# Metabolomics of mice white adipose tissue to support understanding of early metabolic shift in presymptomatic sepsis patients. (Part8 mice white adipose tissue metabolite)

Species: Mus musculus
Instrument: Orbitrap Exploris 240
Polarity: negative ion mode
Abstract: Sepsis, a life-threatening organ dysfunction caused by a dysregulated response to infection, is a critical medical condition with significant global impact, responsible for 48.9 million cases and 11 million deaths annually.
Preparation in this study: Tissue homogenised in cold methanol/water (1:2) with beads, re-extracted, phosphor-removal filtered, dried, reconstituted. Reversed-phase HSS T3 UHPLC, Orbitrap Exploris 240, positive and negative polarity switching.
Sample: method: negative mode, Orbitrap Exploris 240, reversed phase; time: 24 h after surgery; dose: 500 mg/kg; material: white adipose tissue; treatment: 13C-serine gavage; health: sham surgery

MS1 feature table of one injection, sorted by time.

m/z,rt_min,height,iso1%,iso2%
417.236,6.28,1.4e5,-,-
352.151,6.28,7.6e4,-,-
508.192,6.28,5.6e4,-,-
549.282,6.29,1.8e5,-,-
420.210,6.29,1.7e5,-,-
627.296,6.29,1.7e5,-,-
360.178,6.29,1.1e5,-,-
403.220,6.29,9.8e4,-,-
354.126,6.29,8.9e4,-,-
432.142,6.29,7.4e4,-,-
318.149,6.29,7.3e4,-,-
767.922,6.29,7.2e4,-,-
164.072,6.29,6.5e4,-,-
301.081,6.29,6.3e4,-,-
357.214,6.30,2.7e5,-,-
301.914,6.30,2.5e5,-,-
358.198,6.30,2.1e5,-,-
300.193,6.30,1.5e5,-,-
303.911,6.30,9.7e4,-,-
338.149,6.30,6.7e4,-,-
414.186,6.30,6.5e4,-,-
332.165,6.30,5.8e4,-,-
500.323,6.31,2.5e5,-,-
362.175,6.31,2.2e5,-,-
587.378,6.31,1.1e5,-,-
273.146,6.31,1.1e5,-,-
330.204,6.31,9.8e4,-,-
369.178,6.31,8.3e4,-,-
282.989,6.31,7.1e4,-,-
779.429,6.31,5.1e4,-,-
319.052,6.32,3.1e5,-,-
354.021,6.32,2.8e5,-,-
355.028,6.32,2.2e5,-,-
297.143,6.32,2.1e5,-,-
743.398,6.32,1.9e5,-,-
331.081,6.32,1.6e5,-,-
450.095,6.32,1.6e5,-,-
407.193,6.32,1.6e5,-,-
356.018,6.32,1.6e5,-,-
372.083,6.32,1.4e5,-,-
824.404,6.32,1.3e5,92,-
357.025,6.32,1.2e5,-,-
513.238,6.32,1.2e5,-,-
343.198,6.32,1.1e5,-,-
828.949,6.32,9.9e4,-,-
365.131,6.32,9.6e4,-,-
439.235,6.32,9.5e4,-,-
321.049,6.32,7.9e4,-,-
415.256,6.32,7.0e4,-,-
112.988,6.32,5.7e4,-,-
314.133,6.32,5.6e4,-,-
357.251,6.33,3.6e5,-,-
523.314,6.33,2.8e5,-,-
316.151,6.33,2.1e5,-,-
378.204,6.33,2.1e5,-,-
328.073,6.33,2.1e5,-,-
873.980,6.33,2.0e5,119,-
366.215,6.33,2.0e5,-,-
880.395,6.33,1.8e5,74,-
370.084,6.33,1.6e5,-,-
415.220,6.33,1.5e5,-,-
397.068,6.33,1.2e5,-,-
475.011,6.33,1.2e5,-,-
345.125,6.33,1.1e5,-,-
730.373,6.33,1.0e5,-,-
265.133,6.33,9.7e4,-,-
387.055,6.33,7.8e4,-,-
185.166,6.33,7.5e4,-,-
333.077,6.33,6.5e4,-,-
320.162,6.33,5.5e4,-,-
504.213,6.33,5.4e4,-,-
515.237,6.33,5.2e4,-,-
445.231,6.33,5.2e4,-,-
364.151,6.34,1.8e5,-,-
497.244,6.34,1.6e5,-,-
428.201,6.34,1.3e5,-,-
458.299,6.34,8.4e4,-,-
465.199,6.34,7.5e4,-,-
588.250,6.34,7.2e4,-,-
478.145,6.34,6.7e4,-,-
359.173,6.34,6.3e4,-,-
381.074,6.34,6.2e4,-,-
419.194,6.34,6.1e4,-,-
407.144,6.34,5.8e4,-,-
290.115,6.35,3.0e5,-,-
852.447,6.35,1.5e5,120,-
741.406,6.35,1.2e5,-,-
653.343,6.35,1.0e5,-,-
248.096,6.35,9.1e4,-,-
366.180,6.35,6.6e4,-,-
380.183,6.35,6.3e4,-,-
121.029,6.36,2.2e5,-,-
724.880,6.36,1.5e5,77,-
456.283,6.36,1.4e5,-,-
505.192,6.36,1.3e5,-,-
427.175,6.36,1.1e5,-,-
571.799,6.36,1.0e5,-,-
546.272,6.36,9.9e4,-,-
431.194,6.36,6.2e4,-,-
428.252,6.36,5.9e4,-,-
454.195,6.36,5.5e4,-,-
317.126,6.38,1.3e5,-,-
394.198,6.38,1.1e5,-,-
387.189,6.38,1.1e5,-,-
485.223,6.38,1.1e5,-,-
519.258,6.38,8.4e4,-,-
508.192,6.38,7.4e4,-,-
407.207,6.38,6.8e4,-,-
788.432,6.38,6.2e4,-,-
356.183,6.38,5.2e4,-,-
327.135,6.39,3.9e5,19,-
364.188,6.39,3.4e5,-,-
401.204,6.39,2.8e5,20,-
331.141,6.39,1.1e5,-,-
501.182,6.39,9.7e4,-,-
366.167,6.39,9.2e4,-,-
727.864,6.39,8.9e4,-,-
515.198,6.39,8.0e4,-,-
423.167,6.39,7.0e4,-,-
487.203,6.39,6.6e4,-,-
449.204,6.39,6.4e4,-,-
344.219,6.40,2.7e5,-,-
346.180,6.40,2.5e5,-,-
863.427,6.40,2.4e5,39,-
739.388,6.40,2.3e5,63,-
431.215,6.40,1.5e5,-,-
449.252,6.40,1.2e5,20,-
948.955,6.40,8.5e4,123,-
422.194,6.40,6.3e4,-,-
541.271,6.41,2.7e5,-,-
619.274,6.41,1.3e5,-,-
334.178,6.41,8.6e4,-,-
859.455,6.41,6.1e4,-,-
461.208,6.41,6.0e4,-,-
102.949,6.42,3.5e5,-,-
304.131,6.42,3.1e5,-,-
330.034,6.42,2.8e5,-,-
375.021,6.42,2.1e5,-,-
274.120,6.42,1.7e5,-,-
303.119,6.42,1.7e5,-,-
377.020,6.42,1.7e5,-,-
507.286,6.42,1.3e5,33,-
331.043,6.42,1.3e5,-,-
217.119,6.42,1.2e5,-,-
372.214,6.42,1.1e5,-,-
441.113,6.42,1.1e5,-,-
612.308,6.42,1.1e5,-,-
389.106,6.42,9.1e4,-,-
317.092,6.42,8.7e4,-,-
473.119,6.42,7.5e4,-,-
203.087,6.42,7.2e4,-,-
389.017,6.42,7.1e4,-,-
374.045,6.42,6.6e4,-,-
300.193,6.43,1.4e5,-,-
689.849,6.43,9.8e4,65,-
486.221,6.43,9.6e4,-,-
417.112,6.43,7.0e4,-,-
595.819,6.44,3.2e5,62,-
836.453,6.44,2.0e5,117,-
405.214,6.44,1.9e5,-,-
456.181,6.44,1.7e5,-,-
592.339,6.44,1.1e5,33,-
410.176,6.44,1.0e5,-,-
485.273,6.44,5.1e4,-,-
429.272,6.45,2.6e5,-,-
393.076,6.45,2.3e5,-,-
383.047,6.45,2.2e5,-,-
360.178,6.45,1.8e5,-,-
178.051,6.45,1.6e5,-,-
428.044,6.45,1.6e5,-,-
361.138,6.45,1.5e5,-,-
542.332,6.45,1.3e5,-,-
450.213,6.45,1.0e5,-,-
570.363,6.45,1.0e5,-,-
346.198,6.45,8.0e4,-,-
528.229,6.45,5.4e4,-,-
332.125,6.46,1.8e5,-,-
608.366,6.46,1.6e5,-,-
392.183,6.46,1.5e5,-,-
609.249,6.46,1.5e5,-,-
444.197,6.46,1.4e5,-,-
428.202,6.46,1.3e5,-,-
572.307,6.46,1.0e5,-,-
685.426,6.46,9.8e4,-,-
536.237,6.46,9.4e4,-,-
362.174,6.46,7.8e4,-,-
350.185,6.46,7.6e4,-,-
457.242,6.46,7.1e4,-,-
798.874,6.46,5.2e4,-,-
873.448,6.46,5.2e4,-,-
521.302,6.47,2.9e5,-,-
537.330,6.47,2.4e5,-,-
213.964,6.47,2.3e5,-,-
419.241,6.47,1.8e5,-,-
390.134,6.47,1.7e5,-,-
389.223,6.47,1.5e5,-,-
751.364,6.47,1.0e5,-,-
391.198,6.47,7.2e4,-,-
417.230,6.47,6.1e4,-,-
378.065,6.48,1.9e5,-,-
